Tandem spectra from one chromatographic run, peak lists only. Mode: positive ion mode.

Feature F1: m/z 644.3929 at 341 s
strong (>15%): [103.0777	117.0903	147.0998	161.1236	162.1169	397.2973	443.2977	454.8645	641.9283	642.4318]

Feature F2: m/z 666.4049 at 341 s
strong (>15%): [666.4142]
weak (<15%): [89.0581	131.0996	133.0834	177.1103	388.2401	663.4148	663.9224	663.9539	664.4470]

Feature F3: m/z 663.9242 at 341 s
strong (>15%): [103.0748	117.0900	131.1051	147.1000	156.0577	175.1285	279.6950	535.2697	602.7476	609.7521]

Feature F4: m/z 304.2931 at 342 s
strong (>15%): [91.0522	92.0599	212.2364]
weak (<15%): [113.0576	195.9130	209.0580	213.2404	286.2888	288.1912	302.1960]

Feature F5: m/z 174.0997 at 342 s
strong (>15%): [115.0020	135.0068	142.0672	149.1307	156.9745	170.0547]
weak (<15%): [165.0935]

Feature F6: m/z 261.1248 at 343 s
strong (>15%): [184.0942	194.9115	230.9322	250.9618	259.1273]

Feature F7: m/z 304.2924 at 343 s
strong (>15%): [91.0568	104.1055	212.2378	228.0788	252.8806	259.0437	285.1485	285.2598	294.1505	299.0172]

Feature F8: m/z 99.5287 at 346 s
strong (>15%): [79.0199	80.9937	87.0047	88.0273	97.0291]

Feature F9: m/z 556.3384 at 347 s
strong (>15%): [103.0725	133.0857	147.1032	191.1274	205.1423	238.1474	275.1732	401.2487	553.3397	553.8447]

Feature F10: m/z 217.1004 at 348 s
strong (>15%): [217.1033]
weak (<15%): [174.9587	182.9790]

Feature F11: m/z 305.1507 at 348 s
strong (>15%): [95.0816	212.2340	245.8839	267.0082	275.1466	287.2076]

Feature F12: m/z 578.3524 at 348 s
strong (>15%): [89.0597	131.1035	165.1005	293.8375	309.8787	331.2239	507.3158	509.3117	575.8737	576.3995]

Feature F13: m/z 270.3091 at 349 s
strong (>15%): [119.0798	137.0924	217.2001	219.1523	233.8924	235.2009	251.1950	252.9099	252.9686	264.9488]

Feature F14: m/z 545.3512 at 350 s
strong (>15%): [103.0774	117.0899	161.1208	167.0994	175.1295	184.0674	273.1799	372.3737	543.3049	543.8018]

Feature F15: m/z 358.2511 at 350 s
strong (>15%): [102.0546	130.0497	148.0590]
weak (<15%): [84.0443	106.0479	137.1280	149.0625	211.2020	340.2424]

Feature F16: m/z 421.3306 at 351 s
strong (>15%): [363.3335	421.3363]
weak (<15%): [95.0892	226.9358	258.1480	296.2930	364.3321	386.8840	411.0853	413.0172]

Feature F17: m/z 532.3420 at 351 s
strong (>15%): [103.0752	117.0891	131.1040	161.1185	208.1356	352.2096	498.4916	507.4971	517.3298	529.9934]

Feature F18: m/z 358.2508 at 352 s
strong (>15%): [130.0488	148.0592]
weak (<15%): [102.0538	131.0503	149.0625	211.2031	340.2451]

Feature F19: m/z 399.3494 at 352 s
strong (>15%): [296.2927	297.2955]

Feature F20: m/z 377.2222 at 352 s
strong (>15%): [137.1278	146.1082	240.0264	246.1593	251.9033	280.9049	347.2063	358.2635	367.0354	375.2997]

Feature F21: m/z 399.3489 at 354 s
strong (>15%): [296.2926]
weak (<15%): [297.2952	298.3045	316.8575]

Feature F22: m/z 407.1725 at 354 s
strong (>15%): [110.1106	164.0758	292.8936	298.8741	325.9778	351.8784	362.2141	386.8801	390.9058	405.1565]

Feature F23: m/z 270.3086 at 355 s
strong (>15%): [270.3124]
weak (<15%): [97.1027	133.0695	137.1312	208.2138	212.9306	228.2245	242.1859	243.9053	253.9926]

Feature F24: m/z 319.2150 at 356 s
strong (>15%): [214.9216	237.9163	241.9442	255.1248	261.1400	294.8971	301.1511	301.2092	317.1549	317.1892]

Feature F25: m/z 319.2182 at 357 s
strong (>15%): [158.0925	177.1586	232.9356	233.0546	269.7439	275.1079	291.9100	316.9059	317.2866	319.2180]

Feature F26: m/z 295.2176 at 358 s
strong (>15%): [197.1532	199.9106	207.0234	214.9820	267.1721	269.9166	273.1385	276.9362	293.2053]

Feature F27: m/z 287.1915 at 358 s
strong (>15%): [220.9378	224.9022	240.0927	287.1926]
weak (<15%): [157.1199	228.0977	239.0426	251.2385	285.1771]

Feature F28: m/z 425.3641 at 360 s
strong (>15%): [322.3112	323.3097	425.3676]
weak (<15%): [206.8776	245.8783	272.8347	331.2166	338.1815	369.1436	389.9808]

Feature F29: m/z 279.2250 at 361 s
strong (>15%): [95.0857	109.1115	123.1169	137.1348	146.1099	173.1298	174.1493	191.1408	221.1380	228.9560]

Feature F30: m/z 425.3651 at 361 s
strong (>15%): [322.3087	323.3074]
weak (<15%): [103.1044	197.0103	272.8837	309.9159	322.3562	378.0804	394.0554	411.1970]

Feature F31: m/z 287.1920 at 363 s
strong (>15%): [287.1940]
weak (<15%): [85.0956	201.0406	239.9004	252.9238	268.9425	271.2192	277.9283	284.0610	285.1821]

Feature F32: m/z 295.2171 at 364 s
strong (>15%): [134.9836	149.0572	155.1141	168.0984	179.1414	210.1516	248.9538	273.1388	277.2122	293.1645]

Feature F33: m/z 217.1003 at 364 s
strong (>15%): [217.1028]
weak (<15%): [174.9667]

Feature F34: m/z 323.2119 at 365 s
strong (>15%): [131.0639	181.0653	251.1965	263.2476	285.0085	295.1302	298.9074	315.1884	315.6638	321.2376]

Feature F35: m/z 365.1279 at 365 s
strong (>15%): [202.9498	207.9802	267.1591	275.1997	278.8969	279.1454	293.0121	321.1142	327.2216	351.3972]

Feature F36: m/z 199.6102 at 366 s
strong (>15%): [111.0799	137.1368	191.1824	194.9866	196.1248]
weak (<15%): [179.1367]

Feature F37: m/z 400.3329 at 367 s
strong (>15%): [296.2982	400.3360]
weak (<15%): [85.0326	239.2333	241.1968	250.8756	270.9829	299.1548	301.2038	338.9005]

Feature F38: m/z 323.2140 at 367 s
strong (>15%): [139.0747	230.9323	254.8670	287.2077	311.6818	321.2373	323.2169]
weak (<15%): [269.0356	302.8345]

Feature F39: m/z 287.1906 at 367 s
strong (>15%): [76.0414	123.1165	189.1615	210.8796	211.0786	232.8952	242.9127	261.9113	267.8875	284.2482]

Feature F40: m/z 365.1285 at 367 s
strong (>15%): [222.1822	248.9363	257.8893	263.0851	282.1114	313.1937	318.1840	320.2922	347.8592	353.8710]

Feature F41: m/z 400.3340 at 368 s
strong (>15%): [151.0969	217.1304	243.0083	296.2932	302.9020	307.8307	319.2770	339.3927	366.9563	398.2241]

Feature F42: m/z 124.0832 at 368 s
strong (>15%): [124.0865]
weak (<15%): [109.5330]

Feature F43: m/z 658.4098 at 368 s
strong (>15%): [383.8130	474.7250	640.7410	658.4161]
weak (<15%): [89.0569	103.0803	466.8239	485.8596	592.7522	655.9365]

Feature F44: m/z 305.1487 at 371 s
strong (>15%): [147.1154	152.1073	184.1327	213.8883	214.2447	234.1804	272.9170	273.1300	281.8120	282.9348]

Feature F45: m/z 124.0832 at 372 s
strong (>15%): [124.0848]
weak (<15%): [106.9387]

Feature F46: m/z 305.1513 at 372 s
strong (>15%): [305.1531]
weak (<15%): [83.0896	163.1447	180.1446	259.0815	259.2082	275.1462	277.1808	301.0358	303.1297]

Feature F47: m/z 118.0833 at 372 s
strong (>15%): [100.0233	101.0183	118.0839]

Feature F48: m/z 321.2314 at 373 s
strong (>15%): [223.9260	234.9305	241.9363	245.2266	277.0942	302.1433	302.8759	306.9005	310.9056	311.9127]

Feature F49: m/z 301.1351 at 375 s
strong (>15%): [283.1855	301.1389]
weak (<15%): [95.0865	131.0050	139.1103	181.1310	210.1982	227.8632	235.1068	297.9266]

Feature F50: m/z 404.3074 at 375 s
strong (>15%): [121.1084	158.1148	161.1345	173.1323	226.1446	250.2251	268.1910	294.2067	322.2404	358.3220]

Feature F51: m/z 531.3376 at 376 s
strong (>15%): [136.1074	175.0922	188.1041	241.2178	321.8927	382.3621	392.8233	399.8630	497.0157	529.3553]

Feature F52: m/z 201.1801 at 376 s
strong (>15%): [89.0563	112.9904	184.9872	201.1834]

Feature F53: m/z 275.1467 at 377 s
strong (>15%): [87.0497	152.0552	219.1939	225.1112	237.9627	244.7877	257.1664	268.9225]

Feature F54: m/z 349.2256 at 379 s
strong (>15%): [173.1316	217.1429	266.9495	282.8492	292.9746	294.8892	308.9056	309.2356	316.0275	325.1931]

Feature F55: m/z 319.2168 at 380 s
strong (>15%): [205.9180	206.1125	221.1025	270.0647	278.2286	285.2369	301.2209	302.2249	317.2095	317.2843]

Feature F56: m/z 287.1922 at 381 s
strong (>15%): [245.1031	287.1964]
weak (<15%): [153.1140	184.1723	220.9288	222.0142	249.2577	266.9424	267.2273	278.9317]

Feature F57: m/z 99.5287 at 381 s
strong (>15%): [81.5186	82.0129	88.0218	90.5232	97.5268	99.5298]
weak (<15%): [89.5793	91.9777]

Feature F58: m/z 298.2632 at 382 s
strong (>15%): [118.0794	133.0858	169.1201	183.1365	184.1445	214.1250	243.2119	251.2372	279.2342	283.1812]

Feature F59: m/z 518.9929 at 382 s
strong (>15%): [166.0279	218.0891	259.9311	300.1803	338.2049	416.2701	420.8633	485.4693	507.4837	509.9998]

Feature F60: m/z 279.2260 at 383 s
strong (>15%): [93.0663	109.1040	181.1554	189.0341	197.1632	216.8863	256.1417	279.2271]
weak (<15%): [107.0886	217.9124]

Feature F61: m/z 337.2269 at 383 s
strong (>15%): [181.0441	217.0736	229.1437	250.9331	266.8565	272.8838	308.8895]

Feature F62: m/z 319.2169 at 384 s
strong (>15%): [95.0842	156.1806	165.1572	223.0497	236.8808	281.0886	290.9029	298.0934	301.2129	303.1887]

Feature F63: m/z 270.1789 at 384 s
strong (>15%): [85.1050	129.0913	153.1243	211.2117	214.1581	215.1625	225.2541	248.9256	252.9574	257.0961]

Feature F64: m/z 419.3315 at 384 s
strong (>15%): [95.0798	109.1141	177.1615	189.1632	299.2729	300.2708	316.3026	341.8561	359.3033	383.3509]

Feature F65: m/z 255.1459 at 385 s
strong (>15%): [231.0802	239.1499	255.1489]
weak (<15%): [95.0858	132.0791	157.0624	167.0680	169.9886	195.2094	240.1358]

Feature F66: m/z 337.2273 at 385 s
strong (>15%): [205.8904	215.0567	242.0167	269.1190	270.0545	293.8608	298.9346	310.8629	316.9108]

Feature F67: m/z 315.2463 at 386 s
strong (>15%): [136.1192	205.1952	223.2023	241.2133	297.2431	298.2545]
weak (<15%): [83.0856	135.1149	224.2034	313.2094]

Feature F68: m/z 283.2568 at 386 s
strong (>15%): [133.0910	185.1519	191.1776	205.0443	213.1835	247.2380	248.2393	265.2535	266.2604	283.2568]

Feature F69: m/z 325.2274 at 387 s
strong (>15%): [325.2294]
weak (<15%): [185.0305	209.0590	247.0813	306.2546	307.1802	308.9093	309.9060	323.2131	323.2501]

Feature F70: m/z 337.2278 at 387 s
strong (>15%): [203.9067	266.1655	335.2080	337.2320]
weak (<15%): [185.1320	188.9627	278.2457	290.8940	296.9024	303.1801]

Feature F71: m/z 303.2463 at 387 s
strong (>15%): [95.0854	109.1103	161.0603	211.0631	211.2034	223.9294	267.1510	285.2389	285.3138	301.2129]

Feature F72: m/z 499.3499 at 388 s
strong (>15%): [241.2195	247.2057	247.9324	286.1405	286.1638	318.8761	402.9804	479.5182	489.1265	497.3328]

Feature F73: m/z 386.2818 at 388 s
strong (>15%): [130.0494	148.0590]
weak (<15%): [95.0829	102.0552	148.0844	239.2330	324.3218	350.0424]

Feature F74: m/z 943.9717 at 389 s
strong (>15%): [210.0739	235.1476	346.2989	475.2923	511.9512	660.1406	774.4508	870.4150	914.6899	941.9338]

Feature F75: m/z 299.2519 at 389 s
strong (>15%): [85.1025	97.0985	111.1147	149.1366	181.2216	242.9564	255.2118	263.2364	281.2444	283.1689]

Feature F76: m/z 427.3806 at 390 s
strong (>15%): [324.3240	427.3869]
weak (<15%): [325.3265	326.3333	335.1797]

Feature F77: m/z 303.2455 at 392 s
strong (>15%): [211.2067	285.2419	301.1620]
weak (<15%): [95.0864	229.2165	231.0882	249.1020	283.1545	284.1642	286.2423]

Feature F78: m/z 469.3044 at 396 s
strong (>15%): [151.0479	255.2224	299.8319	311.0657	317.8495	321.1308	400.8164	407.2600	429.2280	463.7785]

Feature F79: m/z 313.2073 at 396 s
strong (>15%): [311.2563	313.2112]
weak (<15%): [111.0761	147.1012	253.0129	259.0812	277.0992	293.1884	311.6671	311.7018]

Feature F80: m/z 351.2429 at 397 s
strong (>15%): [151.0949	197.0200	293.1760	306.1673	310.2325	322.9021	331.3042	335.2561	349.1807	349.2651]

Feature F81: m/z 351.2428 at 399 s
strong (>15%): [204.0784	230.9387	251.9035	253.8390	261.2261	285.8820	292.1317	338.9008	349.1810	349.2708]

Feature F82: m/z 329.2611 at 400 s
strong (>15%): [103.0370	163.1472	219.2101	237.2188	255.2305	311.2549	329.2657]
weak (<15%): [95.0829	97.1041	135.1144]

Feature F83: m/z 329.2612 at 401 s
strong (>15%): [103.0397	219.2084	237.2197	255.2298	311.2570]
weak (<15%): [121.1000	135.1153	220.2123	238.2219	312.2578]

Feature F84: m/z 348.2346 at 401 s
strong (>15%): [112.0275	219.2046	223.0475	230.1328	237.2232	255.2328	293.1768	311.1898	329.1954	330.2092]

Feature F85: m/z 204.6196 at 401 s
strong (>15%): [95.0834	100.9928	125.0953	135.1177	149.0130	158.0939	167.0219	184.1117	186.9319	193.1185]

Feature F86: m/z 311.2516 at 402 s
strong (>15%): [311.2547]
weak (<15%): [95.0894	121.1020	149.1307	156.1060	172.9639	219.2052	253.1229	274.2576	308.7003]

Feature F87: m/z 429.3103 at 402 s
strong (>15%): [95.0837	183.9852	249.2624	311.1884	324.3232	328.1631	355.2979	371.1816	382.1958	385.1718]

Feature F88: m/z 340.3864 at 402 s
strong (>15%): [123.1160	179.0508	181.1256	198.2215	200.2319	284.1153	293.1730	298.2693	305.1725	338.1036]

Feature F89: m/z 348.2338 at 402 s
strong (>15%): [107.0807	177.1637	230.1319	233.9028	237.2245	283.1817	293.1826	294.1924	348.2387]
weak (<15%): [329.2006]

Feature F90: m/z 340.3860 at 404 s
strong (>15%): [99.0727	119.0851	193.1612	200.2341	231.2047	277.2031	292.1587	294.2136	333.2428	338.6871]

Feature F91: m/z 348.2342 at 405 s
strong (>15%): [193.1178	219.2076	223.0471	237.2156	255.2276	293.1759	311.1887	311.2577	329.2016	329.2733]

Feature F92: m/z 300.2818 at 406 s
strong (>15%): [95.0859	109.0985	123.1193	152.1152	153.1297	231.0895	235.2408	282.2781	283.1751	283.2526]

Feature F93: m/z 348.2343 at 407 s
strong (>15%): [223.0491	237.2160	255.2272	293.1768	311.1870	311.2569	312.1958	329.1976	329.2714	348.2385]

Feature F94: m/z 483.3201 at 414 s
strong (>15%): [87.0450	109.0988	177.1118	283.1747	303.2862	324.1868	329.1485	466.3389	466.3817	481.3623]

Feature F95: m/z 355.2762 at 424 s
strong (>15%): [95.0855	97.0657	242.9212	245.2241	263.2395	264.2440	336.1906	337.2721	353.2676	355.2766]

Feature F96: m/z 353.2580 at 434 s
strong (>15%): [98.9724	131.0856	185.0052	233.1801	251.8262	274.8549	331.1943	331.9015	337.2297	351.2139]

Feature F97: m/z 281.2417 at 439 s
strong (>15%): [109.1013	139.1450	143.1205	156.1412	191.1881	247.2398	263.2401	264.2390	265.2514	271.0900]

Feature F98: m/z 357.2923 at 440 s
strong (>15%): [97.1021	247.2402	265.2512	266.2531	339.2881	340.2906	357.2959]
weak (<15%): [135.1146	151.1444	283.2585]

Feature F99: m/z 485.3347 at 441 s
strong (>15%): [89.0561	133.0849	174.0724	188.1037	189.1655	223.0473	300.8793	411.1521	481.9463	483.3761]

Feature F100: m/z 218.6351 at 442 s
strong (>15%): [167.0220	217.1012]
weak (<15%): [189.1151]

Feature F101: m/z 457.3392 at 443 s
strong (>15%): [94.0731	133.1014	187.0984	240.9249	254.1394	311.2531	384.8511	413.2235	455.3353	457.3459]

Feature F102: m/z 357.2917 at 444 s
strong (>15%): [123.1152	143.1401	185.0286	247.2447	265.2495	266.2353	283.2637	287.2215	339.2852	339.8912]

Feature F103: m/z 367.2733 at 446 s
strong (>15%): [367.2776]
weak (<15%): [152.0599	169.0622	195.0632	198.0678	303.1235	321.2227	326.2029	337.1982	343.1728]

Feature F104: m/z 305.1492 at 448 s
strong (>15%): [121.0991	259.0916	276.0748	283.9275	303.1353]

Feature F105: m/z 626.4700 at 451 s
strong (>15%): [283.2613	284.2674]
weak (<15%): [177.1113	215.0832	283.2029	311.2916	354.2809	415.3384	508.3781	609.4614]

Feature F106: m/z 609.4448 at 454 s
strong (>15%): [283.2615	284.2668]
weak (<15%): [609.4528]

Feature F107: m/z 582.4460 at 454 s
strong (>15%): [283.2625	284.2645	565.4312]
weak (<15%): [566.4374]

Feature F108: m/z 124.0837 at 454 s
strong (>15%): [124.0861]
weak (<15%): [123.0872	123.1059	123.9665	124.1278]

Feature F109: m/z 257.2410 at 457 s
strong (>15%): [103.0766	103.1139	149.1281	173.1533	181.0096	218.0898	219.2077	233.9353	239.1452	240.1546]

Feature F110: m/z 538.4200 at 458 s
strong (>15%): [283.2621	284.2623	521.4051	538.4272]
weak (<15%): [497.0596	522.4032]

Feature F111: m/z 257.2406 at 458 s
strong (>15%): [85.0981	103.0702	109.1008	177.1663	214.1330	239.1429	251.9147]

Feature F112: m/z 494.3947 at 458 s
strong (>15%): [283.2624	284.2655	477.3802]
weak (<15%): [177.1095	222.9070	285.2670	478.3819]

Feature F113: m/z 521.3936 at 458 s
strong (>15%): [95.0843	283.2645	307.6703	310.1500	498.4893]
weak (<15%): [177.1081	284.2544	295.0809	476.8109	479.0697]

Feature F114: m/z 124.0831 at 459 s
strong (>15%): [124.0868]
weak (<15%): [83.0670]

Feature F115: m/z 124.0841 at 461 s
strong (>15%): [124.0855]
weak (<15%): [123.0933	124.0317]

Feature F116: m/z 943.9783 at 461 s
strong (>15%): [943.9888]
weak (<15%): [149.1344	279.1200	304.1525	340.7806	390.8389	421.1464	596.3375	766.1371	785.5378]

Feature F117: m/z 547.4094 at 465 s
strong (>15%): [309.2763	310.2814	527.9896	544.3814	545.3352]
weak (<15%): [133.0828	169.1544	335.2463	416.8021	529.4777]

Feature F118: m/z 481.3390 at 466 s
strong (>15%): [109.1028	136.1180	191.1029	354.2668	383.3332	385.3680	405.3629	434.7876	479.3043	479.3375]

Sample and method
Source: Homo sapiens
Instrument: maXis
Sample: clinical group: healthy; extract: ethanol-water 1:1; material: facial skin swab; method: C18 reverse phase, ESI positive, maXis
Project: Shiseido skin samples
Accession: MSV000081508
